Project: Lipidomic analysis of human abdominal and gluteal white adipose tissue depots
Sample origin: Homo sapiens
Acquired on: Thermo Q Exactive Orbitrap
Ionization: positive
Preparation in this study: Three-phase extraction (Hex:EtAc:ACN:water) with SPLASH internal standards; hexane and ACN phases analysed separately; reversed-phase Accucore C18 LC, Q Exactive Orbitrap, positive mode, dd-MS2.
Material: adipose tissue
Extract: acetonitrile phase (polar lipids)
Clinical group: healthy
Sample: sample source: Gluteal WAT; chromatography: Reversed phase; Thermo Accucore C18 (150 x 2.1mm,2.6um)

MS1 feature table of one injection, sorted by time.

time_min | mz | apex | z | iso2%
22.47 | 865.806 | 8.2e4 | - | -
22.47 | 528.914 | 5.8e4 | - | -
22.51 | 930.851 | 2.0e5 | 1 | -
22.51 | 935.806 | 1.7e5 | 1 | -
22.56 | 289.178 | 5.2e4 | - | -
22.56 | 538.801 | 5.1e4 | - | -
22.65 | 417.302 | 5.4e4 | - | -
22.65 | 679.369 | 4.5e4 | - | -
22.65 | 888.768 | 4.4e4 | - | -
22.69 | 319.225 | 5.4e4 | - | -
22.74 | 436.873 | 6.2e4 | - | -
22.74 | 504.321 | 4.9e4 | - | -
22.74 | 315.179 | 3.8e4 | - | -
22.78 | 925.763 | 1.7e5 | 1 | -
22.78 | 457.276 | 5.5e4 | - | -
22.78 | 402.359 | 4.6e4 | - | -
22.78 | 383.316 | 4.2e4 | - | -
22.83 | 816.570 | 5.3e4 | - | -
22.83 | 453.167 | 5.1e4 | - | -
22.83 | 300.218 | 4.5e4 | - | -
22.87 | 464.913 | 5.6e4 | - | -
22.87 | 436.859 | 4.9e4 | - | -
22.87 | 303.290 | 4.8e4 | - | -
22.87 | 476.331 | 4.6e4 | - | -
22.87 | 460.294 | 4.6e4 | - | -
22.92 | 659.515 | 5.2e4 | - | -
22.92 | 479.108 | 5.1e4 | - | -
22.92 | 761.222 | 4.9e4 | - | -
22.92 | 537.168 | 4.5e4 | - | -
22.92 | 299.147 | 4.2e4 | - | -
22.96 | 303.159 | 5.9e4 | - | -
22.96 | 565.820 | 4.7e4 | - | -
22.96 | 391.342 | 4.4e4 | - | -
23.01 | 899.747 | 1.2e5 | 1 | -
23.05 | 635.881 | 7.2e4 | - | -
23.05 | 862.752 | 6.0e4 | - | -
23.05 | 554.464 | 5.1e4 | - | -
23.10 | 333.335 | 5.1e4 | - | -
23.10 | 352.985 | 4.9e4 | - | -
23.10 | 557.864 | 4.9e4 | - | -
23.10 | 726.625 | 4.7e4 | - | -
23.10 | 335.257 | 4.7e4 | - | -
23.14 | 418.350 | 4.5e4 | - | -
23.19 | 312.253 | 5.4e4 | - | -
23.19 | 810.720 | 5.2e4 | - | -
23.19 | 613.561 | 4.8e4 | - | -
23.19 | 729.521 | 4.4e4 | - | -
23.23 | 502.412 | 5.0e4 | - | -
23.23 | 516.391 | 4.6e4 | - | -
23.28 | 852.803 | 2.6e5 | 1 | 23
23.28 | 857.759 | 2.2e5 | 1 | -
23.28 | 601.473 | 5.0e4 | - | -
23.28 | 271.116 | 4.8e4 | - | -
23.28 | 810.753 | 4.5e4 | - | -
23.32 | 787.843 | 9.9e4 | - | -
23.32 | 974.815 | 5.7e4 | - | -
23.32 | 303.290 | 5.1e4 | - | -
23.32 | 341.094 | 4.8e4 | - | -
23.32 | 415.107 | 4.7e4 | - | -
23.36 | 325.238 | 4.9e4 | - | -
23.36 | 299.148 | 4.3e4 | - | -
23.36 | 344.300 | 4.2e4 | - | -
23.36 | 761.222 | 4.2e4 | - | -
23.41 | 528.914 | 5.6e4 | - | -
23.41 | 923.814 | 4.9e4 | - | -
23.41 | 703.869 | 4.6e4 | - | -
23.41 | 281.212 | 4.0e4 | - | -
23.45 | 363.172 | 4.3e4 | - | -
23.45 | 272.223 | 4.2e4 | - | -
23.50 | 846.487 | 6.0e4 | - | -
23.50 | 402.359 | 4.3e4 | - | -
23.50 | 263.165 | 3.9e4 | - | -
23.54 | 531.409 | 5.9e4 | - | -
23.54 | 575.126 | 4.7e4 | - | -
23.54 | 898.795 | 4.4e4 | - | -
23.54 | 852.732 | 4.3e4 | - | -
23.59 | 391.342 | 4.7e4 | - | -
23.59 | 261.093 | 4.5e4 | - | -
23.63 | 371.885 | 6.1e4 | - | -
23.63 | 372.137 | 5.6e4 | - | -
23.63 | 585.478 | 5.2e4 | - | -
23.63 | 465.363 | 5.0e4 | - | -
23.67 | 837.737 | 5.6e4 | - | -
23.67 | 684.614 | 4.4e4 | - | -
23.72 | 937.822 | 6.5e4 | - | -
23.72 | 396.908 | 5.6e4 | - | -
23.72 | 891.786 | 4.7e4 | - | -
23.72 | 446.349 | 4.3e4 | - | -
23.76 | 932.866 | 8.8e4 | - | -
23.76 | 566.572 | 6.2e4 | - | -
23.76 | 593.600 | 5.6e4 | - | -
23.76 | 264.929 | 5.0e4 | - | -
23.76 | 311.295 | 4.3e4 | - | -
23.81 | 303.158 | 5.2e4 | - | -
23.81 | 300.218 | 4.5e4 | - | -
23.94 | 571.429 | 4.8e4 | - | -
23.98 | 911.805 | 1.4e5 | 1 | -
23.98 | 820.780 | 5.3e4 | - | -
23.98 | 391.342 | 4.9e4 | - | -
23.98 | 767.786 | 4.6e4 | - | -
23.98 | 588.553 | 3.9e4 | - | -
24.03 | 906.849 | 1.4e5 | 1 | -
24.03 | 672.779 | 5.5e4 | - | -
24.03 | 699.597 | 4.8e4 | - | -
24.03 | 453.167 | 4.4e4 | - | -
24.03 | 550.418 | 4.2e4 | - | -
24.07 | 358.369 | 3.9e4 | - | -
24.12 | 450.359 | 6.2e4 | - | -
24.12 | 267.233 | 5.0e4 | - | -
24.12 | 810.718 | 5.0e4 | - | -
24.12 | 627.238 | 4.8e4 | - | -
24.12 | 409.273 | 4.7e4 | - | -
24.12 | 746.565 | 4.5e4 | - | -
24.12 | 303.140 | 4.4e4 | - | -
24.12 | 726.626 | 4.4e4 | - | -
24.12 | 313.163 | 4.0e4 | - | -
24.16 | 392.938 | 4.8e4 | - | -
24.16 | 476.331 | 4.7e4 | - | -
24.16 | 853.731 | 4.7e4 | - | -
24.16 | 516.391 | 4.5e4 | - | -
24.20 | 281.212 | 4.8e4 | - | -
24.20 | 436.859 | 4.6e4 | - | -
24.25 | 833.243 | 5.2e4 | - | -
24.25 | 674.776 | 4.3e4 | - | -
24.25 | 908.792 | 4.2e4 | - | -
24.29 | 885.790 | 6.5e4 | - | -
24.29 | 270.316 | 5.5e4 | - | -
24.29 | 325.238 | 5.2e4 | - | -
24.29 | 352.104 | 4.0e4 | - | -
24.34 | 880.832 | 7.1e4 | - | -
24.34 | 341.233 | 6.4e4 | - | -
24.34 | 601.524 | 5.7e4 | - | -
24.34 | 532.386 | 4.3e4 | - | -
24.38 | 272.223 | 4.0e4 | - | -
24.43 | 518.434 | 4.5e4 | - | -
24.43 | 311.295 | 4.2e4 | - | -
24.43 | 625.852 | 4.2e4 | - | -
24.47 | 502.411 | 5.2e4 | - | -
24.47 | 454.867 | 5.2e4 | - | -
24.51 | 298.246 | 5.6e4 | - | -
24.51 | 852.732 | 5.0e4 | - | -
24.51 | 300.218 | 4.8e4 | - | -
24.51 | 879.748 | 4.8e4 | - | -
24.51 | 906.776 | 4.4e4 | - | -
24.56 | 341.269 | 5.0e4 | - | -
24.60 | 699.597 | 4.4e4 | - | -
24.60 | 358.369 | 4.2e4 | - | -
24.65 | 336.239 | 4.6e4 | - | -
24.65 | 267.232 | 4.2e4 | - | -
24.69 | 432.919 | 6.1e4 | - | -
24.69 | 476.906 | 4.9e4 | - | -
24.69 | 418.350 | 4.4e4 | - | -
24.74 | 687.203 | 5.6e4 | - | -
24.74 | 585.478 | 5.1e4 | - | -
24.74 | 913.787 | 4.8e4 | - | -
24.74 | 329.160 | 4.8e4 | - | -
24.74 | 797.744 | 4.7e4 | - | -
24.74 | 633.807 | 4.6e4 | - | -
24.78 | 255.196 | 5.8e4 | - | -
24.78 | 271.116 | 4.8e4 | - | -
24.78 | 479.107 | 4.2e4 | - | -
24.78 | 376.307 | 3.8e4 | - | -
24.83 | 294.241 | 6.8e4 | - | -
24.83 | 450.359 | 5.8e4 | - | -
24.83 | 837.738 | 4.4e4 | - | -
24.83 | 325.201 | 4.2e4 | - | -
24.87 | 906.776 | 6.1e4 | - | -
24.87 | 415.107 | 5.9e4 | - | -
24.87 | 855.743 | 5.6e4 | - | -
24.87 | 830.809 | 5.5e4 | - | -
24.87 | 767.786 | 4.7e4 | - | -
24.87 | 886.767 | 4.6e4 | - | -
24.87 | 615.581 | 4.2e4 | - | -
24.92 | 726.625 | 5.0e4 | - | -
24.92 | 613.561 | 4.8e4 | - | -
24.92 | 357.204 | 4.8e4 | - | -
24.92 | 328.257 | 4.4e4 | - | -
24.96 | 643.836 | 5.7e4 | - | -
24.96 | 481.285 | 5.4e4 | - | -
25.01 | 699.598 | 5.2e4 | - | -
25.01 | 1032.774 | 4.6e4 | - | -
25.05 | 427.246 | 7.4e4 | - | -
25.05 | 794.724 | 5.6e4 | - | -
25.05 | 270.316 | 5.0e4 | - | -
25.05 | 558.511 | 4.1e4 | - | -
25.09 | 542.929 | 6.0e4 | - | -
25.09 | 392.938 | 5.4e4 | - | -
25.09 | 582.864 | 5.3e4 | - | -
25.09 | 402.359 | 5.3e4 | - | -
25.09 | 312.253 | 5.0e4 | - | -
25.09 | 532.883 | 4.9e4 | - | -
25.09 | 372.167 | 4.5e4 | - | -
25.14 | 436.859 | 5.1e4 | - | -
25.14 | 502.411 | 4.8e4 | - | -
25.18 | 906.828 | 1.0e5 | - | -
25.18 | 974.815 | 6.6e4 | - | -
25.18 | 703.868 | 6.1e4 | - | -
25.18 | 657.587 | 5.7e4 | - | -
25.18 | 391.342 | 4.6e4 | - | -
25.23 | 263.165 | 5.5e4 | - | -
